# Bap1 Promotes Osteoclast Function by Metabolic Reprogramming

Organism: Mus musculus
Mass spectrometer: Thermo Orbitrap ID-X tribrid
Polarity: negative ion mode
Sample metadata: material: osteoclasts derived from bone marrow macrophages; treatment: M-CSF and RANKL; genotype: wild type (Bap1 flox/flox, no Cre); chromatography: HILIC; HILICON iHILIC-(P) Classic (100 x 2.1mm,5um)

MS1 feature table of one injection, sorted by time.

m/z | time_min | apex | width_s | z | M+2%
110.985 | 5.98 | 2.5e4 | 14 | - | -
181.027 | 5.98 | 2.5e4 | 10 | - | -
323.028 | 5.98 | 1.2e4 | 9 | - | -
381.111 | 5.98 | 1.1e4 | 16 | - | -
152.044 | 5.98 | 8.5e3 | 10 | - | -
261.073 | 5.98 | 7.4e3 | 9 | - | -
110.008 | 5.98 | 6.3e3 | 9 | - | -
82.030 | 5.98 | 5.6e3 | 57 | - | -
274.105 | 5.98 | 5.0e3 | 9 | - | -
633.080 | 5.98 | 4.8e3 | 12 | - | -
411.164 | 5.98 | 4.7e3 | 9 | - | -
137.036 | 5.98 | 4.6e3 | 64 | - | -
214.044 | 5.98 | 4.6e3 | 9 | - | -
442.123 | 5.98 | 4.5e3 | 7 | - | -
213.017 | 5.98 | 4.2e3 | 9 | - | -
243.062 | 5.98 | 3.5e3 | 7 | - | -
459.259 | 5.98 | 3.1e3 | 10 | - | -
309.040 | 5.98 | 3.0e3 | 12 | - | -
122.985 | 5.98 | 2.7e3 | 12 | - | -
177.040 | 5.98 | 2.1e3 | 17 | - | -
103.999 | 5.98 | 1.8e3 | 39 | - | -
89.024 | 6.01 | 2.6e4 | 30 | - | -
134.047 | 6.01 | 1.7e4 | 19 | - | -
78.959 | 6.01 | 1.6e4 | 16 | - | -
558.328 | 6.01 | 8.4e3 | 10 | - | -
245.087 | 6.01 | 5.8e3 | 12 | - | -
558.320 | 6.01 | 5.6e3 | 9 | - | -
204.051 | 6.01 | 3.5e3 | 9 | - | -
485.284 | 6.01 | 3.5e3 | 7 | - | -
331.199 | 6.01 | 3.4e3 | 9 | - | -
372.225 | 6.01 | 2.8e3 | 9 | - | -
341.150 | 6.01 | 2.7e3 | 10 | - | -
130.041 | 6.01 | 2.6e3 | 17 | - | -
192.988 | 6.01 | 2.5e3 | 7 | - | -
154.016 | 6.01 | 1.8e3 | 7 | - | -
263.097 | 6.01 | 1.5e3 | 9 | - | -
76.970 | 6.04 | 2.3e4 | 7 | - | -
130.051 | 6.04 | 2.1e4 | 7 | - | -
324.050 | 6.04 | 4.0e3 | 9 | - | -
185.057 | 6.04 | 3.0e3 | 7 | - | -
308.162 | 6.04 | 2.2e3 | 11 | - | -
115.076 | 6.04 | 2.0e3 | 36 | - | -
124.010 | 6.04 | 1.9e3 | 16 | - | -
111.009 | 6.04 | 1.8e3 | 47 | - | -
389.132 | 6.07 | 2.4e4 | 7 | - | -
98.025 | 6.07 | 2.4e4 | 16 | - | -
132.033 | 6.07 | 2.3e4 | 14 | - | -
247.094 | 6.07 | 1.8e4 | 9 | - | -
568.305 | 6.07 | 6.7e3 | 7 | - | -
73.029 | 6.07 | 6.3e3 | 32 | - | -
99.009 | 6.07 | 2.7e3 | 11 | - | -
712.133 | 6.07 | 2.0e3 | 11 | - | -
114.020 | 6.10 | 1.3e4 | 18 | - | -
131.035 | 6.10 | 1.1e4 | 14 | 1 | -
133.027 | 6.10 | 8.7e3 | 11 | - | -
167.997 | 6.10 | 8.4e3 | 12 | - | -
568.313 | 6.10 | 7.1e3 | 11 | 1 | -
793.176 | 6.10 | 6.2e3 | 7 | - | -
793.163 | 6.10 | 4.3e3 | 11 | - | -
73.567 | 6.10 | 4.1e3 | 11 | - | -
409.211 | 6.10 | 3.7e3 | 9 | - | -
409.230 | 6.10 | 3.5e3 | 11 | - | -
402.163 | 6.10 | 2.7e3 | 9 | - | -
94.984 | 6.10 | 2.2e3 | 7 | - | -
795.144 | 6.13 | 3.1e4 | 9 | 1 | 11
795.132 | 6.13 | 2.6e4 | 9 | 1 | 13
154.012 | 6.13 | 1.8e4 | 13 | - | -
73.568 | 6.13 | 1.2e4 | 11 | - | -
115.004 | 6.13 | 1.2e4 | 12 | - | -
113.036 | 6.13 | 1.2e4 | 39 | - | -
287.050 | 6.13 | 1.1e4 | 13 | - | -
808.175 | 6.13 | 1.1e4 | 9 | - | -
73.568 | 6.13 | 6.6e3 | 11 | - | -
145.058 | 6.13 | 5.6e3 | 9 | - | -
73.680 | 6.13 | 1.9e3 | 7 | - | -
273.038 | 6.15 | 1.4e4 | 9 | - | -
808.165 | 6.15 | 1.3e4 | 7 | 1 | -
272.054 | 6.15 | 1.1e4 | 9 | - | -
167.044 | 6.15 | 1.1e4 | 14 | - | -
145.065 | 6.15 | 7.9e3 | 11 | - | -
146.059 | 6.15 | 6.3e3 | 9 | - | -
541.054 | 6.15 | 5.8e3 | 9 | 1 | -
280.050 | 6.15 | 5.4e3 | 11 | - | -
300.081 | 6.15 | 5.4e3 | 13 | - | -
409.233 | 6.15 | 4.5e3 | 11 | - | -
224.024 | 6.15 | 3.7e3 | 11 | - | -
141.020 | 6.15 | 3.3e3 | 11 | - | -
343.125 | 6.15 | 2.9e3 | 7 | - | -
73.679 | 6.15 | 2.8e3 | 9 | - | -
196.073 | 6.15 | 2.7e3 | 7 | - | -
249.985 | 6.15 | 2.5e3 | 9 | - | -
101.072 | 6.15 | 2.4e3 | 7 | - | -
111.045 | 6.15 | 1.5e3 | 14 | - | -
304.115 | 6.18 | 2.6e4 | 9 | 1 | -
121.041 | 6.18 | 2.0e4 | 16 | 1 | -
474.148 | 6.18 | 1.5e4 | 11 | - | -
145.066 | 6.18 | 7.7e3 | 9 | - | -
217.083 | 6.18 | 5.9e3 | 22 | - | -
160.061 | 6.18 | 5.3e3 | 13 | - | -
248.024 | 6.18 | 5.2e3 | 9 | - | -
156.946 | 6.18 | 4.5e3 | 21 | - | -
625.345 | 6.18 | 3.8e3 | 11 | - | -
146.028 | 6.18 | 3.1e3 | 14 | - | -
471.105 | 6.18 | 2.5e3 | 7 | - | -
211.997 | 6.18 | 2.2e3 | 11 | - | -
242.176 | 6.18 | 2.0e3 | 39 | - | -
384.115 | 6.18 | 2.0e3 | 13 | - | -
414.236 | 6.18 | 1.5e3 | 18 | - | -
110.985 | 6.21 | 1.5e4 | 16 | - | -
166.029 | 6.21 | 1.2e4 | 7 | - | -
540.284 | 6.21 | 7.5e3 | 11 | - | -
144.078 | 6.21 | 1.5e3 | 7 | - | -
154.027 | 6.25 | 2.6e4 | 13 | - | -
130.087 | 6.25 | 2.2e4 | 14 | - | -
134.047 | 6.25 | 2.0e4 | 25 | 1 | -
78.959 | 6.25 | 1.4e4 | 9 | - | -
389.187 | 6.25 | 6.0e3 | 11 | - | -
191.021 | 6.25 | 3.8e3 | 16 | - | -
401.131 | 6.25 | 2.9e3 | 7 | - | -
215.067 | 6.25 | 2.6e3 | 11 | - | -
162.023 | 6.25 | 1.9e3 | 7 | - | -
287.173 | 6.25 | 1.8e3 | 13 | - | -
112.004 | 6.25 | 1.5e3 | 14 | - | -
121.041 | 6.28 | 2.0e4 | 9 | - | -
95.980 | 6.28 | 1.8e4 | 14 | - | -
102.056 | 6.28 | 1.7e4 | 13 | - | -
365.135 | 6.28 | 1.5e4 | 11 | 1 | -
163.024 | 6.28 | 7.8e3 | 9 | - | -
304.044 | 6.28 | 4.0e3 | 7 | - | -
404.105 | 6.28 | 3.0e3 | 11 | - | -
192.014 | 6.28 | 2.8e3 | 11 | - | -
269.138 | 6.28 | 2.2e3 | 9 | - | -
113.061 | 6.28 | 2.1e3 | 38 | - | -
132.021 | 6.28 | 1.9e3 | 34 | - | -
305.996 | 6.28 | 1.8e3 | 7 | - | -
146.046 | 6.31 | 2.9e4 | 7 | - | -
306.050 | 6.31 | 2.1e4 | 11 | - | -
155.002 | 6.31 | 2.0e4 | 13 | - | -
75.009 | 6.31 | 1.7e4 | 14 | - | -
272.089 | 6.31 | 7.5e3 | 9 | - | -
233.078 | 6.31 | 5.6e3 | 13 | - | -
92.022 | 6.31 | 4.7e3 | 40 | - | -
166.015 | 6.31 | 4.0e3 | 7 | - | -
358.209 | 6.31 | 3.8e3 | 13 | - | -
403.195 | 6.31 | 3.2e3 | 9 | - | -
198.954 | 6.31 | 3.1e3 | 20 | - | -
130.041 | 6.31 | 3.1e3 | 27 | - | -
363.098 | 6.31 | 3.1e3 | 9 | - | -
402.236 | 6.31 | 3.1e3 | 11 | - | -
94.983 | 6.31 | 2.7e3 | 13 | - | -
238.108 | 6.31 | 2.2e3 | 36 | - | -
140.035 | 6.31 | 2.0e3 | 48 | - | -
191.056 | 6.31 | 1.8e3 | 20 | - | -
371.205 | 6.31 | 1.8e3 | 9 | - | -
105.019 | 6.31 | 1.7e3 | 32 | - | -
182.997 | 6.31 | 1.5e3 | 13 | - | -
168.050 | 6.31 | 1.5e3 | 34 | - | -
112.052 | 6.34 | 3.9e4 | 39 | - | -
182.059 | 6.34 | 3.4e4 | 11 | 1 | 4
78.959 | 6.34 | 2.3e4 | 7 | - | -
293.176 | 6.34 | 1.8e4 | 29 | 1 | -
323.040 | 6.34 | 1.1e4 | 7 | - | -
284.268 | 6.34 | 1.0e4 | 43 | 1 | -
91.040 | 6.34 | 9.6e3 | 62 | - | -
242.080 | 6.34 | 9.5e3 | 13 | - | -
114.936 | 6.34 | 9.4e3 | 20 | - | -
168.043 | 6.34 | 6.6e3 | 13 | - | -
506.094 | 6.34 | 6.4e3 | 11 | - | -
104.035 | 6.34 | 5.6e3 | 14 | - | -
68.014 | 6.34 | 5.4e3 | 24 | - | -
241.217 | 6.34 | 4.9e3 | 23 | - | -
170.997 | 6.34 | 4.9e3 | 20 | - | -
141.021 | 6.34 | 4.2e3 | 29 | - | -
228.064 | 6.34 | 4.1e3 | 11 | - | -
207.015 | 6.34 | 3.9e3 | 7 | - | -
95.962 | 6.34 | 3.8e3 | 9 | - | -
456.066 | 6.34 | 3.1e3 | 9 | - | -
280.036 | 6.34 | 3.0e3 | 9 | - | -
665.145 | 6.34 | 2.5e3 | 13 | - | -
384.225 | 6.34 | 2.5e3 | 14 | - | -
138.031 | 6.34 | 2.2e3 | 60 | - | -
133.052 | 6.34 | 2.1e3 | 23 | - | -
199.098 | 6.34 | 1.9e3 | 24 | - | -
229.072 | 6.34 | 1.9e3 | 13 | - | -
280.236 | 6.34 | 1.9e3 | 7 | - | -
158.036 | 6.34 | 1.9e3 | 18 | - | -
99.028 | 6.34 | 1.8e3 | 36 | - | -
100.004 | 6.34 | 1.8e3 | 31 | - | -
167.035 | 6.34 | 1.8e3 | 18 | - | -
135.971 | 6.34 | 1.8e3 | 27 | - | -
126.020 | 6.34 | 1.7e3 | 33 | - | -
277.129 | 6.34 | 1.6e3 | 16 | - | -
186.114 | 6.34 | 1.5e3 | 25 | - | -
134.894 | 6.34 | 1.5e3 | 18 | - | -
271.228 | 6.34 | 1.4e3 | 20 | - | -
93.009 | 6.37 | 3.1e4 | 29 | - | -
647.062 | 6.37 | 3.0e4 | 7 | 1 | -
345.010 | 6.37 | 1.7e4 | 9 | - | -
111.020 | 6.37 | 1.6e4 | 16 | - | -
343.091 | 6.37 | 1.3e4 | 9 | - | -
401.006 | 6.37 | 1.2e4 | 9 | - | -
211.001 | 6.37 | 9.3e3 | 16 | - | -
160.025 | 6.37 | 7.7e3 | 16 | - | -
264.109 | 6.37 | 7.6e3 | 9 | - | -
127.015 | 6.37 | 6.5e3 | 64 | - | -
225.065 | 6.37 | 6.3e3 | 11 | - | -
190.036 | 6.37 | 5.9e3 | 13 | - | -
119.025 | 6.37 | 5.7e3 | 36 | - | -
269.089 | 6.37 | 5.3e3 | 9 | - | -
96.960 | 6.37 | 4.4e3 | 25 | - | -
280.023 | 6.37 | 4.2e3 | 7 | - | -
122.985 | 6.37 | 4.0e3 | 14 | - | -
307.080 | 6.37 | 3.8e3 | 27 | - | -
199.170 | 6.37 | 3.7e3 | 27 | - | -
80.758 | 6.37 | 3.6e3 | 11 | - | -
161.010 | 6.37 | 3.4e3 | 9 | - | -
80.757 | 6.37 | 3.2e3 | 11 | - | -
216.981 | 6.37 | 3.2e3 | 9 | - | -
169.098 | 6.37 | 3.1e3 | 29 | - | -
270.812 | 6.37 | 3.0e3 | 27 | - | -
157.050 | 6.37 | 2.8e3 | 29 | - | -
352.071 | 6.37 | 2.7e3 | 9 | - | -
422.955 | 6.37 | 2.6e3 | 7 | - | -
143.108 | 6.37 | 2.6e3 | 25 | - | -
87.020 | 6.37 | 2.2e3 | 20 | - | -
126.056 | 6.37 | 2.1e3 | 16 | - | -
213.186 | 6.37 | 2.0e3 | 20 | - | -
270.102 | 6.37 | 2.0e3 | 20 | - | -
101.061 | 6.37 | 1.9e3 | 22 | - | -
138.020 | 6.37 | 1.7e3 | 36 | - | -
213.150 | 6.37 | 1.6e3 | 23 | - | -
153.067 | 6.37 | 1.5e3 | 32 | - | -
76.970 | 6.40 | 2.1e4 | 32 | - | -
91.030 | 6.40 | 2.0e4 | 16 | - | -
321.130 | 6.40 | 1.7e4 | 11 | - | -
129.019 | 6.40 | 1.4e4 | 13 | - | -
100.986 | 6.40 | 1.4e4 | 25 | - | -
80.965 | 6.40 | 1.2e4 | 14 | - | -
251.004 | 6.40 | 1.2e4 | 9 | - | -
194.906 | 6.40 | 9.3e3 | 18 | - | -
172.958 | 6.40 | 8.4e3 | 20 | - | -
229.083 | 6.40 | 5.8e3 | 14 | - | -
146.025 | 6.40 | 4.4e3 | 24 | - | -
168.991 | 6.40 | 4.2e3 | 9 | - | -
457.252 | 6.40 | 3.9e3 | 9 | - | -
132.868 | 6.40 | 3.8e3 | 25 | - | -
122.025 | 6.40 | 3.8e3 | 41 | - | -
212.835 | 6.40 | 3.5e3 | 25 | - | -
116.959 | 6.40 | 3.1e3 | 24 | - | -
239.140 | 6.40 | 3.0e3 | 22 | - | -
448.043 | 6.40 | 2.9e3 | 13 | - | -
156.030 | 6.40 | 2.6e3 | 32 | - | -
744.305 | 6.40 | 2.5e3 | 11 | - | -
103.004 | 6.40 | 2.4e3 | 25 | - | -
177.040 | 6.40 | 2.4e3 | 14 | - | -
167.058 | 6.40 | 2.2e3 | 18 | - | -
169.062 | 6.40 | 2.1e3 | 27 | - | -
120.045 | 6.40 | 1.9e3 | 29 | - | -
153.030 | 6.40 | 1.9e3 | 25 | - | -
129.092 | 6.40 | 1.9e3 | 20 | - | -
151.040 | 6.40 | 1.6e3 | 20 | - | -
253.050 | 6.43 | 2.6e4 | 9 | 1 | -
95.980 | 6.43 | 1.8e4 | 18 | - | -
144.975 | 6.43 | 8.3e3 | 25 | - | -
96.009 | 6.43 | 5.0e3 | 43 | - | -
105.936 | 6.43 | 4.6e3 | 25 | - | -
251.079 | 6.43 | 4.5e3 | 11 | - | -
235.954 | 6.43 | 3.2e3 | 16 | - | -
137.024 | 6.43 | 2.5e3 | 27 | - | -
250.007 | 6.43 | 2.4e3 | 9 | - | -
205.072 | 6.43 | 2.3e3 | 22 | - | -
104.025 | 6.43 | 2.3e3 | 23 | - | -
614.125 | 6.43 | 2.2e3 | 7 | - | -
88.988 | 6.43 | 2.0e3 | 24 | - | -
99.926 | 6.43 | 2.0e3 | 32 | - | -
144.057 | 6.43 | 1.9e3 | 34 | - | -
172.098 | 6.43 | 1.5e3 | 25 | - | -
144.030 | 6.43 | 1.5e3 | 13 | - | -
117.929 | 6.43 | 1.5e3 | 25 | - | -
203.067 | 6.46 | 2.1e4 | 9 | - | -
99.020 | 6.46 | 2.0e4 | 13 | - | -
300.049 | 6.46 | 1.5e4 | 13 | - | -
93.001 | 6.46 | 1.3e4 | 41 | - | -
126.905 | 6.46 | 1.2e4 | 11 | - | -
185.057 | 6.46 | 8.6e3 | 9 | - | -
154.947 | 6.46 | 8.2e3 | 16 | - | -
133.014 | 6.46 | 6.8e3 | 18 | - | -
116.046 | 6.46 | 6.2e3 | 9 | - | -
141.067 | 6.46 | 4.4e3 | 9 | - | -
160.949 | 6.46 | 3.1e3 | 22 | - | -
214.833 | 6.46 | 2.9e3 | 31 | - | -
193.035 | 6.46 | 2.6e3 | 20 | - | -
156.041 | 6.46 | 1.7e3 | 31 | - | -
138.987 | 6.46 | 1.7e3 | 20 | - | -
83.014 | 6.46 | 1.5e3 | 9 | - | -
148.061 | 6.46 | 1.5e3 | 29 | - | -
157.052 | 6.46 | 1.5e3 | 25 | - | -
68.996 | 6.46 | 1.5e3 | 11 | - | -
72.993 | 6.46 | 1.4e3 | 20 | - | -
112.052 | 6.49 | 3.0e4 | 13 | - | -
201.099 | 6.49 | 2.9e4 | 9 | - | -
98.025 | 6.49 | 2.7e4 | 14 | - | -
130.087 | 6.49 | 2.7e4 | 18 | - | -
214.042 | 6.49 | 9.8e3 | 7 | - | -
397.114 | 6.49 | 3.5e3 | 7 | - | -
159.030 | 6.49 | 3.5e3 | 11 | - | -
155.046 | 6.49 | 3.2e3 | 38 | - | -
274.141 | 6.49 | 2.7e3 | 7 | - | -
134.865 | 6.49 | 2.5e3 | 22 | - | -
142.041 | 6.49 | 2.2e3 | 31 | - | -
458.200 | 6.49 | 2.1e3 | 7 | - | -
248.973 | 6.49 | 1.7e3 | 25 | - | -
236.031 | 6.52 | 2.3e4 | 9 | - | -
429.105 | 6.52 | 2.0e4 | 5 | - | -
239.034 | 6.52 | 1.9e4 | 9 | - | -
171.041 | 6.52 | 1.9e4 | 9 | - | -
152.996 | 6.52 | 1.1e4 | 9 | - | -
189.052 | 6.52 | 1.0e4 | 7 | - | -
140.012 | 6.52 | 1.0e4 | 9 | - | -
215.046 | 6.52 | 6.2e3 | 7 | - | -
481.276 | 6.52 | 4.7e3 | 7 | - | -
126.031 | 6.52 | 3.9e3 | 60 | - | -
426.248 | 6.52 | 3.3e3 | 7 | - | -
230.015 | 6.52 | 3.2e3 | 7 | - | -
205.160 | 6.52 | 2.7e3 | 38 | - | -
140.986 | 6.52 | 2.0e3 | 34 | - | -
143.046 | 6.52 | 1.6e3 | 14 | - | -
325.184 | 6.52 | 1.5e3 | 43 | - | -
258.039 | 6.55 | 1.6e4 | 7 | - | -
173.093 | 6.55 | 1.2e4 | 9 | - | -
421.005 | 6.55 | 8.2e3 | 7 | - | -
140.917 | 6.55 | 6.7e3 | 7 | - | -
157.510 | 6.58 | 2.7e4 | 9 | 2 | -
312.025 | 6.58 | 2.3e4 | 7 | - | -
307.114 | 6.58 | 1.5e4 | 11 | - | -
122.907 | 6.58 | 1.2e4 | 7 | - | -
316.028 | 6.58 | 8.5e3 | 14 | - | -
324.050 | 6.58 | 3.8e3 | 7 | - | -
158.508 | 6.58 | 3.1e3 | 11 | - | -
280.036 | 6.58 | 3.0e3 | 11 | - | -
555.281 | 6.58 | 2.7e3 | 7 | - | -
182.997 | 6.58 | 2.4e3 | 9 | - | -
315.178 | 6.58 | 2.2e3 | 13 | - | -
179.013 | 6.61 | 1.2e4 | 9 | - | -
118.951 | 6.61 | 8.8e3 | 20 | - | -
96.976 | 6.61 | 6.9e3 | 5 | - | -
405.093 | 6.61 | 6.6e3 | 9 | - | -
507.982 | 6.61 | 6.5e3 | 7 | - | -
507.975 | 6.61 | 5.4e3 | 7 | - | -
605.950 | 6.61 | 3.5e3 | 7 | - | -
439.088 | 6.61 | 3.5e3 | 9 | - | -
304.527 | 6.61 | 2.5e3 | 9 | - | -
136.007 | 6.61 | 2.5e3 | 11 | - | -
308.056 | 6.61 | 2.4e3 | 16 | - | -
512.826 | 6.64 | 1.2e4 | 13 | - | -
334.879 | 6.64 | 8.7e3 | 16 | - | -
194.941 | 6.64 | 8.5e3 | 15 | - | -
412.880 | 6.64 | 7.1e3 | 15 | - | -
178.940 | 6.64 | 5.2e3 | 9 | - | -
405.090 | 6.64 | 5.1e3 | 9 | - | -
292.914 | 6.64 | 4.8e3 | 7 | - | -
414.843 | 6.64 | 4.5e3 | 11 | - | -
176.941 | 6.64 | 4.3e3 | 11 | - | -
225.099 | 6.64 | 4.3e3 | 11 | - | -
608.829 | 6.64 | 2.9e3 | 9 | - | -
496.866 | 6.64 | 2.8e3 | 7 | - | -
382.550 | 6.64 | 2.1e3 | 7 | - | -
216.928 | 6.67 | 1.7e4 | 16 | - | -
174.947 | 6.67 | 1.6e4 | 16 | - | -
294.927 | 6.67 | 1.5e4 | 9 | - | -
488.874 | 6.67 | 1.4e4 | 7 | - | -
488.880 | 6.67 | 1.3e4 | 9 | - | -
412.884 | 6.67 | 1.3e4 | 11 | - | -
512.819 | 6.67 | 1.1e4 | 13 | - | -
610.793 | 6.67 | 8.7e3 | 13 | - | -
586.857 | 6.67 | 8.5e3 | 7 | - | -
314.905 | 6.67 | 8.3e3 | 11 | - | -
314.906 | 6.67 | 8.1e3 | 9 | - | -
236.903 | 6.67 | 7.4e3 | 18 | - | -
132.946 | 6.67 | 6.1e3 | 13 | - | -
140.976 | 6.67 | 5.0e3 | 11 | - | -
510.855 | 6.67 | 3.8e3 | 15 | - | -
475.986 | 6.67 | 3.2e3 | 5 | - | -
439.083 | 6.67 | 3.0e3 | 9 | - | -
644.911 | 6.67 | 2.7e3 | 7 | - | -
134.943 | 6.67 | 2.4e3 | 9 | - | -
97.256 | 6.67 | 2.0e3 | 13 | - | -
73.231 | 6.67 | 1.9e3 | 9 | - | -
398.887 | 6.67 | 1.9e3 | 11 | - | -
73.231 | 6.67 | 1.8e3 | 7 | - | -
255.241 | 6.67 | 1.6e3 | 55 | - | -
96.684 | 6.67 | 1.5e3 | 11 | - | -
610.803 | 6.70 | 9.2e3 | 13 | - | -
198.918 | 6.70 | 6.0e3 | 15 | - | -
414.848 | 6.70 | 5.8e3 | 15 | - | -
96.975 | 6.70 | 5.3e3 | 11 | - | -
510.862 | 6.70 | 4.3e3 | 13 | - | -
96.963 | 6.70 | 3.8e3 | 11 | - | -
586.848 | 6.70 | 3.5e3 | 9 | - | -
273.038 | 6.70 | 3.5e3 | 9 | - | -
